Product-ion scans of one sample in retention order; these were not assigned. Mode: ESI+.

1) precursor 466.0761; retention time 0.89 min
301.0362 49
398.0888 393
420.0706 999
466.0761 218

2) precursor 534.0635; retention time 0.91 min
90.9773 46
313.1051 53
313.1349 57
398.0885 263
420.0117 49
420.0704 999
466.0760 674

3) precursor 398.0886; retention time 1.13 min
112.0762 25
131.9741 26
157.9895 27
166.9896 35
199.0168 153
201.0327 32
210.0103 25
221.0731 23
224.9954 24
241.0145 23
265.0160 26
266.0587 26
270.0186 32
282.3141 22
283.0236 46
291.0303 23
295.0274 23
301.0356 106
309.0412 33
313.0355 40
398.0890 999

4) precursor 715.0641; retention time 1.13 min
88.0640 148
90.0612 80
177.0437 517
179.0407 950
181.0378 316
196.0687 56
232.0436 117
234.0410 62
283.0506 225
285.0473 915
287.0444 999
289.0408 292
313.0956 54
313.1260 50
338.0506 143
340.0469 217
342.0451 77

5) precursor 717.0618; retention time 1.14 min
88.0641 130
90.0614 95
129.9975 42
177.0438 372
179.0407 839
180.8185 46
181.0378 607
183.0359 55
232.0429 54
234.0416 85
283.0500 123
285.0470 741
287.0444 999
289.0411 540
291.0377 126
313.0981 96
313.1280 95
338.0496 62
340.0474 215
342.0445 123
424.4186 41
453.5028 42

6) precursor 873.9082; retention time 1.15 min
80.0179 47
84.1137 48
110.9383 52
177.0433 162
179.0411 137
231.8786 999
233.8546 84
233.8758 934
235.8729 279
248.9061 107
250.9024 87
283.0509 87
285.0474 144
313.0720 76
313.1078 122
313.1411 138
338.0506 87
340.0471 63

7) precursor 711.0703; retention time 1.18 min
88.0643 174
90.0611 41
177.0437 842
179.0409 539
230.0474 76
232.0437 99
283.0504 714
285.0472 999
287.0447 275
297.7197 49
313.0336 44
313.0803 90
313.1179 143
336.0508 102
338.0509 170
340.0471 44
596.1140 48
648.9685 48
654.6146 51

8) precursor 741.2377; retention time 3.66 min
121.9765 57
125.9454 69
137.1763 56
183.0216 64
199.0171 196
201.0327 149
238.0286 87
254.0223 76
370.0945 197
382.0890 62
398.0879 320
452.3288 75
455.1082 151
541.1560 100
569.1539 273
713.2454 99
741.2352 999

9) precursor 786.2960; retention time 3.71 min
75.0702 47
139.0108 66
201.0320 82
240.7676 61
278.0619 70
312.6635 148
370.0889 65
393.8849 65
397.0673 107
398.0862 154
541.1583 74
569.1557 119
582.7086 62
741.2383 999
783.3068 63

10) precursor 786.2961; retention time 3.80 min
97.8522 64
191.0317 65
199.0158 77
215.1157 78
312.6618 174
312.6917 125
370.0966 96
397.0735 73
398.0873 240
455.1091 84
541.1617 91
569.1515 197
713.2266 84
719.0801 79
741.2395 999

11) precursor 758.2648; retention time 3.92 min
112.0759 58
199.0163 51
201.0324 90
312.6612 45
312.6946 55
370.0934 123
398.0890 180
455.1103 87
512.1357 41
541.1595 82
569.1525 206
741.2390 999

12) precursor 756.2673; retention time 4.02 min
112.0756 51
134.8727 55
199.0359 59
271.0534 55
375.3355 60
396.0921 123
567.1611 123
646.9794 70
739.2414 999

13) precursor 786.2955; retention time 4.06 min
199.0173 63
201.0324 71
370.0932 107
397.0670 41
398.0883 155
455.1089 74
512.1318 44
541.1580 72
569.1520 151
586.1780 42
713.2395 51
741.2383 999

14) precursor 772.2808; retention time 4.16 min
170.0483 53
182.0133 60
201.0320 114
241.2352 57
312.6739 224
312.7051 120
370.0948 97
398.0899 188
411.0811 71
455.1121 100
522.2921 59
583.1677 166
703.2368 74
755.2544 999

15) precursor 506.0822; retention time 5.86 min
265.9886 260
283.9991 182
291.0382 100
303.0377 47
319.0151 999
337.0256 262
435.0448 78
506.0822 601

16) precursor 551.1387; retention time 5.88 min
265.9890 93
284.0002 98
291.0379 94
319.0152 739
337.0256 241
435.0475 76
506.0826 999

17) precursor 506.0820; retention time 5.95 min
265.9886 238
283.9992 181
291.0383 104
303.0381 45
319.0152 999
337.0257 293
435.0449 91
460.0940 45
506.0823 751

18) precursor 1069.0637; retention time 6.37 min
142.0686 74
144.0842 85
188.0742 999
293.9580 204
301.9807 327
302.9888 530
347.9680 113
348.9771 349
535.0359 979

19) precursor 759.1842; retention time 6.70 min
137.0228 79
177.1740 59
194.0810 145
195.9970 59
312.6988 227
312.7379 170
312.7658 72
347.0574 131
348.0642 330
361.0982 154
365.0661 86
404.1151 315
405.1223 601
483.0761 83
490.2424 66
539.9182 71
540.1279 133
568.1234 67
623.1680 799
691.6520 76
707.7822 84
759.1843 999

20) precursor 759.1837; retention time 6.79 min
137.0235 79
141.1030 38
194.0815 74
308.0098 46
322.0861 33
330.0545 34
347.0571 71
348.0643 295
361.0969 113
365.0656 68
404.1146 319
405.1227 473
431.1009 48
522.1205 34
540.1290 111
605.1600 35
623.1680 755
759.1840 999

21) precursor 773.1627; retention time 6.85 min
308.0095 47
347.0571 81
348.0645 304
361.0986 95
365.0672 71
404.1149 318
405.1225 477
623.1678 999
773.1636 395

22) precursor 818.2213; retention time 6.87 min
101.8739 51
117.0207 50
312.7491 53
312.7928 125
312.8246 111
347.0566 110
348.0640 236
360.0668 54
361.0974 74
373.3023 52
404.1125 361
405.1234 438
426.0919 49
454.1199 68
623.1686 999
744.1227 62
773.1632 844

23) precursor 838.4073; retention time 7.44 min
87.0450 108
92.9403 54
103.9675 65
155.0703 999
173.0815 109
241.1083 205
259.1190 270
345.1549 162
405.4822 77
560.2364 82
584.7794 75
675.0138 78
706.4860 80
838.3979 90

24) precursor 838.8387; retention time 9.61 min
90.9772 303
158.9643 485
226.9517 999
312.7925 50
362.9261 183
430.9116 114

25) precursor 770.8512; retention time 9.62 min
90.9773 431
158.9643 564
226.9517 999
312.7945 42
362.9274 159
430.9139 84

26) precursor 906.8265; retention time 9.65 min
90.9773 339
158.9642 430
226.9518 999
362.9264 186
430.9147 237

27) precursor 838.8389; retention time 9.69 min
90.9773 320
158.9643 489
226.9517 999
362.9267 202
430.9149 155

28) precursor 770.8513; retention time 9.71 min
90.9773 375
158.9643 499
226.9518 999
362.9265 176
430.9142 118

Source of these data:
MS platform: Q Exactive
Material: siderophore standard mix (apo form)
Method: with iron addition
Run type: standard
Dataset: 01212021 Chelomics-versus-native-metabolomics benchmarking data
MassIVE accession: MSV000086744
